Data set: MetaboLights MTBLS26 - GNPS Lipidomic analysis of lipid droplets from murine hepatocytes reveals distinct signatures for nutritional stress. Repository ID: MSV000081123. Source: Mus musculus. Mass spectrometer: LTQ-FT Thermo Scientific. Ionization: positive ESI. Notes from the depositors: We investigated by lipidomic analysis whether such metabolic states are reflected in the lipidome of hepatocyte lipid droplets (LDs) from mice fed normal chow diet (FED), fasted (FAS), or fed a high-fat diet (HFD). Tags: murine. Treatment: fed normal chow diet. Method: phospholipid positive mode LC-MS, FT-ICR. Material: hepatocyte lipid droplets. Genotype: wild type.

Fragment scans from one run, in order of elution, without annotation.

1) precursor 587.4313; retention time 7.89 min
peak_mz   Rel. Int.
191.0083  12
219.0225  8
231.1304  9
245.1396  14
271.1744  15
313.1819  49
325.2278  11
331.1169  100
349.2782  13
569.3467  83

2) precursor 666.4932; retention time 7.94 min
peak_mz   Rel. Int.
239.0981  49
348.8442  50
363.2673  65
367.3309  100
486.5267  89
504.4776  76
589.1436  52
603.0703  77
621.1672  53
648.4762  68

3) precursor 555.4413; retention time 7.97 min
peak_mz   Rel. Int.
189.1250  7
225.1762  10
229.0995  8
239.1990  9
257.1352  8
281.1321  46
299.1238  100
317.2519  16
537.2194  31
538.4517  7

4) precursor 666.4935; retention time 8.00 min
peak_mz   Rel. Int.
239.1965  39
348.9118  40
363.1808  95
367.3218  63
393.3047  31
486.4054  73
504.4975  49
603.0468  93
621.2953  58
648.5307  100

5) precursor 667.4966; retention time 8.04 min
peak_mz   Rel. Int.
348.9118  37
363.2435  38
364.3012  59
453.3539  30
487.4562  100
598.7194  33
604.4373  49
622.3677  57
649.1743  29
649.7126  61

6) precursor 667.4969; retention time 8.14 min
peak_mz   Rel. Int.
227.1940  28
363.3339  73
364.3560  91
429.5233  28
486.4643  35
603.8954  100
621.7706  36
622.3489  65
649.0344  36
649.7502  80

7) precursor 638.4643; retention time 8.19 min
peak_mz   Rel. Int.
183.9718  100
184.9951  21
186.0573  6
363.2663  23
438.0975  6
453.3987  10

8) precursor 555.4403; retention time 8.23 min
peak_mz   Rel. Int.
229.1815  10
239.2062  12
257.1561  10
281.1316  59
283.2392  11
299.1143  100
317.1946  21
327.2535  7
537.3679  50
538.3359  9

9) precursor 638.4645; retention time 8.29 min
peak_mz   Rel. Int.
183.9753  100
184.9740  24
186.0576  4
363.2384  12
453.4078  5

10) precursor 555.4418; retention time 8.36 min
peak_mz   Rel. Int.
171.1011  6
225.0854  7
229.1801  8
239.2770  7
257.2174  6
281.1684  42
299.1352  100
317.2321  14
327.2473  7
537.3022  43

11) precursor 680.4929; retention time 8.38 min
peak_mz   Rel. Int.
381.3316  100
383.2738  61
407.3657  60
409.2533  98
575.4688  81
603.5132  29
617.5024  31
635.3464  32
662.6830  26
663.4665  69

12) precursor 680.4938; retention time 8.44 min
peak_mz   Rel. Int.
228.2054  32
381.2390  76
407.2048  100
409.2659  26
453.4724  40
575.5577  52
622.3995  37
645.1124  29
662.0208  33
662.5792  97

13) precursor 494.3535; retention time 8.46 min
peak_mz   Rel. Int.
327.2159  13
328.2847  31
349.1613  44
350.1988  100

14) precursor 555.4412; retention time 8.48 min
peak_mz   Rel. Int.
185.1155  6
189.0317  7
225.1094  6
229.0990  7
257.2195  11
281.1976  39
283.2885  9
299.1346  100
317.2432  19
537.3267  37

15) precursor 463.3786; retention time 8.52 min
peak_mz   Rel. Int.
126.9277  38
135.1535  31
163.0501  29
175.1455  34
177.1397  30
201.1770  34
245.2420  40
263.2402  100
319.1818  89
445.2778  97

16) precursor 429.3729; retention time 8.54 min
peak_mz   Rel. Int.
162.9908  16
164.9717  100
175.0143  7
191.0314  7
205.0925  21
219.1307  9
233.1273  6
340.9663  49
401.3792  18
411.2957  17

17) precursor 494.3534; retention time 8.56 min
peak_mz   Rel. Int.
327.1586  12
328.2150  31
349.1441  49
350.1122  100

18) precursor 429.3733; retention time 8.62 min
peak_mz   Rel. Int.
162.9975  16
164.9711  100
175.0014  8
177.0376  6
191.0764  9
205.0352  20
219.0536  8
340.9760  47
401.3571  15
411.2958  20

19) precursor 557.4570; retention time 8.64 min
peak_mz   Rel. Int.
137.0471  11
177.0320  5
191.1517  8
205.1890  4
213.1324  5
283.1327  54
301.1678  28
539.3546  100

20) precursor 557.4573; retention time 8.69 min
peak_mz   Rel. Int.
137.0983  9
177.0380  5
191.0167  8
205.2029  4
213.1211  6
227.1424  7
283.1056  49
301.1705  26
539.3465  100

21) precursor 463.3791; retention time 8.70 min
peak_mz   Rel. Int.
127.0815  37
149.1198  28
161.1084  22
175.1961  28
177.1244  21
201.0872  36
245.1449  40
263.1387  82
319.1947  83
445.2441  100

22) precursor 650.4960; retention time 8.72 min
peak_mz   Rel. Int.
183.9725  100
184.9949  33
185.9744  23
221.1359  6
331.1640  11
587.3300  12
605.4401  12
631.4814  7
632.4863  10

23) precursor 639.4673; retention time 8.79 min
peak_mz   Rel. Int.
183.9554  100
184.9902  31
185.9915  31
363.3373  4
364.4095  9
621.5707  8

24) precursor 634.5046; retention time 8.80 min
peak_mz   Rel. Int.
175.1609  9
255.2030  19
273.1558  10
297.1725  14
315.2374  33
333.1530  8
571.3502  58
589.2660  100
616.4675  10
617.4037  10

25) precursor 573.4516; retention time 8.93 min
peak_mz   Rel. Int.
177.0814  9
191.0571  19
199.0388  20
217.0965  18
219.1113  13
275.2325  10
281.1414  13
299.0889  80
317.1674  84
555.2949  100

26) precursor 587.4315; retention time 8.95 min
peak_mz   Rel. Int.
191.1597  10
195.1201  13
219.0030  12
221.2040  13
271.1496  16
289.0721  9
299.2003  12
313.1135  56
331.1803  100
569.3997  77

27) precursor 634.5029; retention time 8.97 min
peak_mz   Rel. Int.
175.0454  10
237.2132  9
247.1620  8
255.2000  29
297.2199  9
315.0962  40
333.1807  8
571.2966  62
589.1847  100
616.2452  13

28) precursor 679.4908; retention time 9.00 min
peak_mz   Rel. Int.
184.9283  21
325.2240  19
346.9635  12
387.3778  20
423.3831  29
611.5739  59
621.1397  23
643.7658  12
661.0679  52
661.6634  100

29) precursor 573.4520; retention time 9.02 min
peak_mz   Rel. Int.
191.0439  17
199.1114  14
217.1358  28
219.1728  13
275.1488  8
281.2267  8
299.1237  72
317.1510  70
325.2975  10
555.3636  100

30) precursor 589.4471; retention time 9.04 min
peak_mz   Rel. Int.
165.0826  16
191.1252  16
247.1209  17
273.2164  17
291.2229  19
315.1132  34
325.3183  10
333.1507  25
529.4647  12
571.3025  100
